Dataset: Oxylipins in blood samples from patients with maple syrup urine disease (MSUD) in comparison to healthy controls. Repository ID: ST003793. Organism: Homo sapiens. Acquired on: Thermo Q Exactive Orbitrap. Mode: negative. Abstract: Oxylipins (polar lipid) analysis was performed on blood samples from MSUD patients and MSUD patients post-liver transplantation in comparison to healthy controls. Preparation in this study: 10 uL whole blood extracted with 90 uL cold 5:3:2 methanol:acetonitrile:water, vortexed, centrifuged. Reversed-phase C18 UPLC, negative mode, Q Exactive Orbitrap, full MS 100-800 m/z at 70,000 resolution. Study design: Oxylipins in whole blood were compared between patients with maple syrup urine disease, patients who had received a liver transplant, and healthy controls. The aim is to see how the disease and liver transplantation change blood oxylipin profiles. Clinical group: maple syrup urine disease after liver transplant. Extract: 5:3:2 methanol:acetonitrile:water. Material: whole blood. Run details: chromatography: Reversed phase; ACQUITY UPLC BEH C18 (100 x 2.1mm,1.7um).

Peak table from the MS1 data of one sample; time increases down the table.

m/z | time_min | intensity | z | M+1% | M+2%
283.243 | 5.48 | 3.6e4 | - | - | -
594.378 | 5.48 | 4.1e5 | 1 | 31 | -
525.380 | 5.48 | 2.5e5 | 1 | 34 | -
716.379 | 5.48 | 8.5e4 | 1 | 43 | -
664.420 | 5.48 | 6.9e4 | 1 | 35 | -
772.404 | 5.48 | 5.7e4 | - | - | -
590.347 | 5.48 | 5.1e4 | - | - | -
618.342 | 5.48 | 4.2e4 | - | - | -
556.341 | 5.48 | 3.6e4 | - | - | -
662.367 | 5.48 | 3.6e4 | - | - | -
710.461 | 5.49 | 6.0e4 | 1 | 45 | -
451.207 | 5.49 | 5.0e4 | - | - | -
660.314 | 5.50 | 1.0e5 | 1 | 29 | -
720.410 | 5.50 | 4.7e4 | - | - | -
604.363 | 5.50 | 3.5e5 | 1 | 33 | -
321.211 | 5.50 | 3.4e5 | 1 | 19 | -
692.451 | 5.50 | 3.0e5 | 1 | 38 | -
634.373 | 5.50 | 2.8e5 | 1 | 31 | -
618.378 | 5.50 | 2.7e5 | 1 | 32 | -
690.363 | 5.50 | 1.7e5 | 1 | 35 | -
696.373 | 5.50 | 1.6e5 | - | - | -
710.389 | 5.50 | 1.6e5 | 1 | 34 | 15
596.358 | 5.50 | 1.6e5 | 1 | 27 | -
652.347 | 5.50 | 1.5e5 | 1 | 35 | -
361.260 | 5.50 | 1.4e5 | 1 | 17 | -
614.383 | 5.50 | 1.2e5 | 1 | 37 | -
549.320 | 5.50 | 1.1e5 | 1 | 27 | -
676.347 | 5.50 | 1.0e5 | 1 | 30 | -
674.404 | 5.50 | 9.6e4 | 1 | 41 | -
646.335 | 5.50 | 7.7e4 | - | - | -
682.358 | 5.50 | 7.2e4 | 1 | 39 | -
200.858 | 5.50 | 6.9e4 | - | - | -
646.299 | 5.50 | 5.6e4 | - | - | -
694.394 | 5.50 | 5.4e4 | - | - | -
299.223 | 5.50 | 4.3e4 | - | - | -
730.394 | 5.50 | 3.8e4 | - | - | -
725.409 | 5.50 | 3.7e4 | - | - | -
164.956 | 5.50 | 3.6e4 | - | - | -
599.321 | 5.51 | 2.1e5 | - | - | -
694.431 | 5.51 | 1.3e5 | 1 | 44 | -
